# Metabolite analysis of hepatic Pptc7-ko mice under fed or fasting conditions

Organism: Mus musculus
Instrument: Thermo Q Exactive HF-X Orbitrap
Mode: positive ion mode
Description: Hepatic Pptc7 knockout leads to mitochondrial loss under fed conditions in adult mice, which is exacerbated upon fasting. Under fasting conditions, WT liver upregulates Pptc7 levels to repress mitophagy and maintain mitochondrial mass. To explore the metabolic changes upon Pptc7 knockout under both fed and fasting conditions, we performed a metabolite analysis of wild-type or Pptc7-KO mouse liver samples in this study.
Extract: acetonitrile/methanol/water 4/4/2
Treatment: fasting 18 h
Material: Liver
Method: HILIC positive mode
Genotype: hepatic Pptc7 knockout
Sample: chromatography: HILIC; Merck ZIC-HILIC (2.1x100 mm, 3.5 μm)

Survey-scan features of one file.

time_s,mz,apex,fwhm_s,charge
435,170.092,3.1e5,6,-
435,166.134,3.1e5,9,-
435,171.149,2.5e5,7,-
436,120.081,3.0e6,7,1
436,454.389,1.7e6,7,1
436,74.097,1.2e6,3,-
436,130.086,1.1e6,7,1
436,177.139,7.9e5,9,-
436,202.180,5.7e5,8,-
436,123.941,4.4e5,8,-
436,114.092,3.7e5,9,-
436,100.113,3.6e5,9,-
436,180.149,3.4e5,8,-
436,110.097,3.0e5,10,-
436,336.273,2.6e5,8,-
436,231.251,2.4e5,8,-
436,104.107,1.9e6,6,-
436,150.112,1.2e6,7,-
436,472.342,5.9e5,9,-
436,176.128,3.6e5,9,-
436,455.296,3.4e5,10,-
436,474.357,3.1e5,7,-
436,534.304,2.5e5,6,-
436,246.243,2.5e5,6,-
436,202.216,2.5e5,6,-
437,452.373,1.7e6,7,1
437,158.154,1.4e6,9,-
437,302.196,1.3e6,11,-
437,165.139,1.3e6,6,1
437,913.529,9.2e5,9,-
437,450.359,8.7e5,7,1
437,441.332,7.9e5,8,1
437,502.277,7.1e5,7,1
437,236.176,5.0e5,9,-
437,398.241,4.2e5,9,-
437,151.123,4.1e5,10,-
437,221.170,3.9e5,10,-
437,101.071,3.7e5,8,-
437,526.292,3.5e5,8,-
437,97.076,3.1e5,9,-
437,169.133,3.0e5,11,-
437,90.055,2.9e5,12,-
437,478.293,2.8e5,8,-
437,453.167,2.8e5,8,1
437,100.076,2.5e5,9,-
438,274.274,1.4e6,10,1
438,376.259,1.3e6,12,1
438,148.112,5.6e5,8,-
438,137.107,5.5e5,8,-
438,196.181,4.6e5,8,-
438,194.139,3.5e5,7,-
438,197.165,3.4e5,5,-
438,463.328,3.4e5,6,-
438,192.944,3.3e5,6,-
438,129.102,3.0e6,7,1
438,111.092,1.4e6,10,-
438,107.967,1.4e6,7,-
438,148.993,9.2e5,8,-
438,162.149,5.3e5,10,-
439,116.107,3.1e6,12,-
439,104.107,2.6e6,5,1
439,156.113,1.1e6,7,-
439,115.087,8.2e5,7,-
439,288.289,6.1e5,9,-
439,144.138,5.3e5,7,-
439,878.570,4.6e5,3,1
439,120.966,4.2e5,12,-
439,202.969,4.0e5,13,-
439,99.081,3.5e5,9,-
439,140.068,2.9e5,8,-
439,111.519,2.9e5,8,-
439,267.009,2.8e5,5,-
439,216.121,2.6e5,5,-
439,721.507,1.4e6,7,1
439,74.097,1.3e6,5,-
439,170.970,5.1e5,5,-
439,876.553,5.0e5,2,-
439,119.126,5.0e5,8,-
439,253.238,4.9e5,7,-
439,701.410,4.2e5,9,-
439,170.129,3.6e5,7,-
439,473.265,3.5e5,5,-
439,526.431,3.4e5,9,-
439,480.309,3.3e5,11,-
439,440.373,3.1e5,7,-
439,139.123,2.7e5,8,-
439,473.346,2.6e5,9,-
440,428.374,2.5e6,7,1
440,423.329,1.3e6,5,-
440,412.342,1.0e6,5,1
440,414.358,8.4e5,5,1
440,225.029,4.9e5,9,-
440,284.972,4.1e5,8,-
440,194.165,3.5e5,8,-
440,87.100,3.1e5,14,-
441,186.995,1.7e6,9,-
441,860.617,1.3e6,3,1
441,102.034,5.8e5,15,-
441,812.545,4.3e5,2,-
441,281.952,2.9e5,3,-
441,852.550,1.6e6,4,1
441,872.557,1.4e6,3,1
441,818.605,1.2e6,4,1
441,790.574,1.2e6,3,1
441,870.542,1.2e6,3,1
441,848.614,8.3e5,4,1
441,843.571,7.2e5,3,-
441,94.046,3.9e5,8,-
441,941.558,3.2e5,4,-
442,766.574,1.9e6,4,1
442,842.563,7.9e5,3,-
442,366.337,2.9e5,7,-
442,794.605,2.9e6,3,1
442,818.565,2.1e6,4,1
442,826.535,1.6e6,3,1
442,824.617,1.2e6,4,1
442,848.555,1.0e6,4,-
442,910.550,9.9e5,3,1
442,825.540,8.0e5,3,-
442,816.589,2.6e5,4,-
443,792.589,1.6e6,3,1
443,817.553,1.2e6,3,2
443,864.621,8.6e5,3,-
443,904.534,7.3e5,3,-
443,888.560,7.3e5,5,-
443,422.762,7.0e5,3,-
443,829.055,5.3e5,2,-
443,819.064,3.5e5,6,-
444,816.550,6.7e5,3,2
444,840.621,5.3e5,4,-
444,814.544,4.0e5,4,-
444,802.536,2.9e6,4,1
444,768.590,2.7e6,2,1
444,886.551,9.0e5,3,-
444,410.761,6.6e5,4,-
444,880.536,5.9e5,2,-
444,123.055,5.5e5,24,-
445,768.553,2.6e6,3,-
445,800.617,1.3e6,4,1
445,798.597,1.1e6,5,-
445,795.570,1.1e6,4,-
445,824.552,1.3e6,3,1
445,335.269,1.1e6,7,-
445,795.065,5.9e5,4,-
446,794.507,6.9e5,4,-
446,753.479,6.3e5,4,-
446,793.052,5.2e5,2,-
446,790.545,4.3e5,4,-
446,482.324,3.8e5,5,-
446,184.073,3.2e6,7,-
446,789.545,2.7e5,6,-
447,769.556,2.4e6,3,2
447,771.061,7.1e5,2,-
447,779.050,7.1e5,4,-
447,799.530,5.1e5,6,1
447,743.541,4.3e5,3,-
448,862.553,2.6e6,3,1
448,755.542,2.1e6,6,-
448,777.541,2.0e6,3,2
448,781.052,1.9e6,3,1
448,816.621,1.7e6,4,1
448,398.762,1.7e6,4,2
448,856.539,1.6e6,3,1
448,840.560,1.5e6,3,1
448,746.605,1.3e6,2,1
448,875.507,1.2e6,3,1
448,774.562,1.1e6,3,-
448,767.538,7.3e5,2,-
448,922.561,4.7e5,2,-
448,938.540,3.8e5,3,-
448,336.272,2.5e5,5,-
448,865.527,1.1e6,5,1
448,766.534,7.8e5,3,-
448,158.972,6.2e5,11,-
448,253.239,3.7e5,2,-
449,752.521,1.6e6,3,-
449,139.018,5.8e5,23,-
449,772.521,4.5e5,2,-
449,720.590,4.4e5,2,-
449,202.994,3.3e5,14,-
449,836.543,3.3e6,8,1
449,200.997,2.7e6,13,-
449,206.077,1.8e6,36,-
449,720.553,7.7e5,4,-
449,225.029,7.1e5,16,-
449,834.526,6.3e5,8,1
449,206.027,5.2e5,11,-
449,297.991,4.4e5,8,-
449,100.112,3.2e5,5,-
449,282.013,2.7e5,5,-
449,415.361,2.5e5,3,-
450,394.294,2.8e6,8,1
450,812.544,2.6e6,8,1
450,706.537,2.0e6,3,1
450,420.309,1.7e6,5,1
450,281.952,1.6e6,10,-
450,240.975,9.2e5,9,-
450,241.025,8.9e5,13,-
450,728.521,6.3e5,4,-
450,240.028,5.1e5,10,-
